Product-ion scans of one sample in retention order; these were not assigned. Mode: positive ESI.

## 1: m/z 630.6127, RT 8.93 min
strong (> 50 %) at m/z 630.612.
weak (≤ 10 %) at m/z 612.608	195.033.

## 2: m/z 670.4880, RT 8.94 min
strong (> 50 %) at m/z 369.352	370.354	656.663.
medium (10–50 %) at m/z 371.109	635.592	301.217	608.645	341.022	123.120	368.339.
weak (≤ 10 %) at m/z 135.123	302.217	215.178.

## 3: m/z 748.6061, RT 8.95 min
strong (> 50 %) at m/z 748.612.
medium (10–50 %) at m/z 432.351	730.578.
weak (≤ 10 %) at m/z 184.074	746.253	308.297.

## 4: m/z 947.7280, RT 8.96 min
strong (> 50 %) at m/z 947.733	503.370.
weak (≤ 10 %) at m/z 909.730	501.783.

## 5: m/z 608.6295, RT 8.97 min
strong (> 50 %) at m/z 608.630.
medium (10–50 %) at m/z 268.301	590.637	590.614	340.362.
weak (≤ 10 %) at m/z 286.308	590.672	254.288	217.021	590.588.

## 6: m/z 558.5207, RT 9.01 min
strong (> 50 %) at m/z 558.520.
medium (10–50 %) at m/z 165.092	130.158.

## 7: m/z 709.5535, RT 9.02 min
strong (> 50 %) at m/z 709.552.
medium (10–50 %) at m/z 686.638.
weak (≤ 10 %) at m/z 341.215	686.673	686.687.

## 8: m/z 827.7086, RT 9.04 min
strong (> 50 %) at m/z 827.703.
medium (10–50 %) at m/z 184.073.
weak (≤ 10 %) at m/z 571.472	573.489	627.566	545.411	525.398.

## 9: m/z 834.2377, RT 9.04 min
strong (> 50 %) at m/z 834.239.
weak (≤ 10 %) at m/z 357.071	355.073	505.104	184.076	393.041	356.079	147.061	282.050	281.048	223.090	283.040.

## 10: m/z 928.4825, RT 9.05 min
strong (> 50 %) at m/z 928.481.
medium (10–50 %) at m/z 901.461	901.497.
weak (≤ 10 %) at m/z 870.408	843.414	843.427	59.070	184.074.

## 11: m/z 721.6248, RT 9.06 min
strong (> 50 %) at m/z 721.625.
medium (10–50 %) at m/z 278.289	451.221	580.543	296.305	423.402	59.064.
weak (≤ 10 %) at m/z 252.272	397.272	184.072	601.519	292.299	59.077	217.020.

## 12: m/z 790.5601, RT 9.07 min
strong (> 50 %) at m/z 790.567.
medium (10–50 %) at m/z 772.549	184.073	756.559.
weak (≤ 10 %) at m/z 730.434	702.481	605.565	773.592	754.526	702.451	649.517	756.592	788.117	731.502	705.496	125.004	754.558	185.075.

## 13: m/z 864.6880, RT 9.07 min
strong (> 50 %) at m/z 864.695	670.666.
weak (≤ 10 %) at m/z 806.559	217.029	184.071	858.725	830.569	829.740	828.436.

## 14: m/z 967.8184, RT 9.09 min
strong (> 50 %) at m/z 967.814.
medium (10–50 %) at m/z 184.073.
weak (≤ 10 %) at m/z 685.561	195.038	949.789	964.652	964.717	685.479.

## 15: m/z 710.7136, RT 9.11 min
strong (> 50 %) at m/z 710.716	521.461	493.422.
medium (10–50 %) at m/z 439.392	467.414	411.354	439.368	465.399	429.389	59.068	430.384	183.184	339.287	411.336.
weak (≤ 10 %) at m/z 282.289	95.085	265.260.

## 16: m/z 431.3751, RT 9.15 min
strong (> 50 %) at m/z 237.083	195.036.
medium (10–50 %) at m/z 116.968.
weak (≤ 10 %) at m/z 431.370	134.979	152.988.

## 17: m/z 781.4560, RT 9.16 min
strong (> 50 %) at m/z 781.459.
medium (10–50 %) at m/z 587.051	598.499	722.489	184.072	407.424	721.479	743.457	722.563.
weak (≤ 10 %) at m/z 778.956	745.610	735.556	367.223	324.919	185.078	597.494	587.123	475.326	146.983	746.627	721.500.

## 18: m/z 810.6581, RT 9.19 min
strong (> 50 %) at m/z 810.660.
medium (10–50 %) at m/z 184.073	571.474.
weak (≤ 10 %) at m/z 465.392	599.498	489.393	793.632	491.402	751.537	623.510	792.730	547.464	775.613	339.292	601.517	627.520	573.497	597.483	311.250	595.471	487.379.

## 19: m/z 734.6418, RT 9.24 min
strong (> 50 %) at m/z 734.645.
medium (10–50 %) at m/z 369.352	711.565	609.270	551.500	343.227	184.073	716.633	699.631.
weak (≤ 10 %) at m/z 463.378	551.521	461.363	365.221	367.331	356.981	184.094	366.213	318.340	671.620.

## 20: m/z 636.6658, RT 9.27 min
strong (> 50 %) at m/z 636.662.
medium (10–50 %) at m/z 618.655	268.300.
weak (≤ 10 %) at m/z 368.388	286.310	282.316	296.332	634.667.

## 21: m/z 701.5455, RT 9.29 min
strong (> 50 %) at m/z 701.543.
medium (10–50 %) at m/z 333.209.
weak (≤ 10 %) at m/z 184.072	683.537	261.218	315.200	699.422	581.533	105.069.

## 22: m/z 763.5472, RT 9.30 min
strong (> 50 %) at m/z 763.545	464.380.
medium (10–50 %) at m/z 465.394	317.173	184.071	335.186	574.494	518.431	466.392	395.209	546.459	489.400	761.224.
weak (≤ 10 %) at m/z 602.519	548.481	520.445	519.441	492.395	492.428	186.083	548.446	494.433	468.410	463.381	185.080	180.996	464.420	353.188.

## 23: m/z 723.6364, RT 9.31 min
strong (> 50 %) at m/z 723.643.
medium (10–50 %) at m/z 663.461	59.065	700.648	591.355.
weak (≤ 10 %) at m/z 59.075	607.380	495.248.

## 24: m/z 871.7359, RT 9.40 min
strong (> 50 %) at m/z 871.731.
medium (10–50 %) at m/z 615.495	577.515	589.482.
weak (≤ 10 %) at m/z 277.215	195.036	561.477	560.480	603.535	179.146	339.286	577.565	559.477	685.532	267.209	93.073	576.506	543.502	184.073	81.074.

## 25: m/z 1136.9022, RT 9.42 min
strong (> 50 %) at m/z 1136.903.
medium (10–50 %) at m/z 703.512.
weak (≤ 10 %) at m/z 557.380	421.259	195.037	405.261	1133.254	1119.878	263.235	403.252	423.274	417.372	387.259	720.549	545.476	527.487	1106.855	920.650	482.375	1076.846	265.254	359.258	349.274	1076.684	1076.786	685.492	685.510	705.548.

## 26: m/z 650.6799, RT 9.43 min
strong (> 50 %) at m/z 650.681.
medium (10–50 %) at m/z 632.665	282.316.
weak (≤ 10 %) at m/z 368.387	268.296	300.327	296.335	354.375	264.264	252.269	300.316.

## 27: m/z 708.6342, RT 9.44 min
strong (> 50 %) at m/z 708.632	369.359.
weak (≤ 10 %) at m/z 295.222	273.258	607.404	495.295.

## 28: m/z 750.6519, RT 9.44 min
strong (> 50 %) at m/z 750.648.
medium (10–50 %) at m/z 549.492	477.396	479.420	453.388.
weak (≤ 10 %) at m/z 691.433	451.373	451.448	715.652	88.085	709.385	549.471	149.130	191.102.

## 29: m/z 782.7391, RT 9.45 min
strong (> 50 %) at m/z 184.073	782.742.
medium (10–50 %) at m/z 723.493	502.497.
weak (≤ 10 %) at m/z 599.508	264.267	551.507	236.237	577.547	125.000	747.637	599.488	523.489.

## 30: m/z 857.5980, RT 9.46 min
strong (> 50 %) at m/z 195.036	857.591.
medium (10–50 %) at m/z 762.500	797.451	774.539.
weak (≤ 10 %) at m/z 663.564	792.548	116.969	774.552	843.604	843.649	839.768	827.670	662.542	217.018	184.074	561.394	797.479.

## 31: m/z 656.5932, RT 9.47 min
strong (> 50 %) at m/z 369.352.
medium (10–50 %) at m/z 309.049	591.367	621.431.
weak (≤ 10 %) at m/z 281.015	273.257	639.425	325.042	579.344	147.121	462.252	327.048	161.130	135.115.

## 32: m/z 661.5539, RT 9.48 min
strong (> 50 %) at m/z 661.552.
medium (10–50 %) at m/z 293.210.

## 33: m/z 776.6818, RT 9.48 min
strong (> 50 %) at m/z 776.676.
medium (10–50 %) at m/z 575.503	522.526	540.538	520.506	494.493	561.488	758.736	479.410	758.554	477.401.
weak (≤ 10 %) at m/z 481.426	531.438	519.439	533.462	493.403	573.507	184.075	505.430	547.479	538.514	517.407	476.481	716.589	758.766	716.459	559.481	535.471.

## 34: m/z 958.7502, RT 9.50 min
strong (> 50 %) at m/z 958.752.
medium (10–50 %) at m/z 623.505.
weak (≤ 10 %) at m/z 647.506	649.521	941.729	649.499	613.480	923.751	671.498	764.579	893.649	637.497	613.500	643.463	645.489	893.699	59.064	941.689	195.034	651.549	649.574	147.114	671.514.

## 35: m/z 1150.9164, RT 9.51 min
strong (> 50 %) at m/z 703.515.
medium (10–50 %) at m/z 722.515	431.384	359.259	1120.724	720.513	421.254	431.407.
weak (≤ 10 %) at m/z 685.496	423.279	581.492	347.257	263.233	731.549	1090.584	1060.726	1132.729	403.242	1092.860	570.391	364.258	794.700	405.268	165.096	583.499	361.281	423.254	385.240.

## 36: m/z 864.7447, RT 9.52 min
strong (> 50 %) at m/z 545.456	519.441	847.684.
medium (10–50 %) at m/z 621.488	569.456	597.486	567.441	543.441	591.497	623.503	599.503	573.489	337.273	593.457	647.500	577.520	565.482	551.504	595.471.
weak (≤ 10 %) at m/z 861.958	547.469	619.470	625.518	285.241	571.473	649.521	339.291	829.684.

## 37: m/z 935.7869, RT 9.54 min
strong (> 50 %) at m/z 624.504.
medium (10–50 %) at m/z 623.502	918.728	626.524	625.523.
weak (≤ 10 %) at m/z 616.501	600.508	339.289	622.491	900.722	615.493	340.294	621.483	613.479	648.508	337.277	647.509	614.499	636.478.

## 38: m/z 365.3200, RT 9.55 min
strong (> 50 %) at m/z 365.316.
medium (10–50 %) at m/z 211.148	195.036	157.103.
weak (≤ 10 %) at m/z 239.178	237.082.

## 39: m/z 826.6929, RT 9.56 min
strong (> 50 %) at m/z 826.689.
weak (≤ 10 %) at m/z 625.517	505.426	808.599	481.429	184.074	569.463	809.684	507.441	493.418	587.496	809.657	597.483	522.526	573.479	491.428	559.463	287.240	540.526	609.481	531.437	519.450	527.398	603.529	589.517	553.439	527.430	479.397.

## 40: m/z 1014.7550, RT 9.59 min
strong (> 50 %) at m/z 1014.749	945.694.
medium (10–50 %) at m/z 820.648	945.733.
weak (≤ 10 %) at m/z 669.491	695.519	819.653	937.572	595.467	669.524	945.654.

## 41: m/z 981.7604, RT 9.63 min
strong (> 50 %) at m/z 981.775.
medium (10–50 %) at m/z 787.599	921.693	896.685.
weak (≤ 10 %) at m/z 923.682	921.574	899.674	184.073	648.509	923.714	429.089	59.064	786.603	941.738	964.725	281.057	430.081	964.755	621.483	59.071	918.595	896.734	787.654	429.369	656.487	622.490	596.461	503.108.

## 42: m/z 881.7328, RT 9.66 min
strong (> 50 %) at m/z 881.733.
weak (≤ 10 %) at m/z 871.665	796.648	871.691	821.671	587.507	864.668	59.063	863.587	687.566	184.075	549.488	821.604	773.534	617.448	576.481	507.522	823.678	595.465	135.115	59.078	864.715	761.509	576.509.

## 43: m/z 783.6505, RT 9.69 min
strong (> 50 %) at m/z 184.073.
medium (10–50 %) at m/z 781.145	185.076.
weak (≤ 10 %) at m/z 501.398	724.485	479.408	748.612.

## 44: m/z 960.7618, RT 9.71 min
strong (> 50 %) at m/z 960.765.
medium (10–50 %) at m/z 649.519	925.796	943.740.
weak (≤ 10 %) at m/z 651.532	601.515	647.497	900.761	943.793	623.503	625.542	925.714	661.486	599.503	900.641	615.494	673.510	900.607	821.668	673.532	632.487	625.513	942.828	59.062	943.818	147.124	577.523	576.374.

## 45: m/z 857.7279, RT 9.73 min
strong (> 50 %) at m/z 857.726.
medium (10–50 %) at m/z 571.476.
weak (≤ 10 %) at m/z 547.477	545.467	195.035	854.945	774.545	597.489	573.498	602.503	792.552	59.065	840.701	827.674	549.477	762.506	543.437	825.692	807.696	599.506	840.737	467.347	337.275	598.479	184.074	601.522	586.487	519.446.

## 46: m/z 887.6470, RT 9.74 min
strong (> 50 %) at m/z 576.507	575.501.
medium (10–50 %) at m/z 887.653	870.732	577.521	578.522.
weak (≤ 10 %) at m/z 614.487	869.716	604.541	884.959	573.691	574.498	313.281.

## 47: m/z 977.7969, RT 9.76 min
strong (> 50 %) at m/z 623.500	621.489.
medium (10–50 %) at m/z 597.484	892.711	783.565	647.485	339.292	942.760	647.513	783.588	649.509	645.497	643.469	59.065	337.275	782.561	597.502.
weak (≤ 10 %) at m/z 959.730	960.707	648.509	645.474	217.018	875.650	783.659	574.501	269.225	925.738	294.234.

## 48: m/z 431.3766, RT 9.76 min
strong (> 50 %) at m/z 237.083	195.035.
medium (10–50 %) at m/z 116.969.
weak (≤ 10 %) at m/z 431.380	134.978	152.988.

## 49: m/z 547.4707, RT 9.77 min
strong (> 50 %) at m/z 547.474.
medium (10–50 %) at m/z 427.007	305.135.
weak (≤ 10 %) at m/z 232.985	211.203	95.084.

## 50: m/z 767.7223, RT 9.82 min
strong (> 50 %) at m/z 494.428	578.519	468.412	493.425	522.458.
medium (10–50 %) at m/z 467.409	550.492	496.443	495.440	521.452	524.477	577.517	552.508	549.481.
weak (≤ 10 %) at m/z 466.395	577.541	750.661	551.491	313.271	468.452	265.246	465.393	605.552	750.682	239.237	155.143.

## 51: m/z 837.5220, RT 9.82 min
strong (> 50 %) at m/z 837.521.
medium (10–50 %) at m/z 547.468	521.454	519.441	493.425	575.499	495.437	549.491.
weak (≤ 10 %) at m/z 519.417	493.455	549.518	263.228	578.530	493.400	211.213	643.021	149.134	577.555	463.469.

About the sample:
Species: Homo sapiens
Study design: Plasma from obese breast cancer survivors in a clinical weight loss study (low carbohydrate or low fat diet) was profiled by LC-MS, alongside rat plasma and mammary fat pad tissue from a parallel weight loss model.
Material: plasma
Method: QTOF positive mode
Study: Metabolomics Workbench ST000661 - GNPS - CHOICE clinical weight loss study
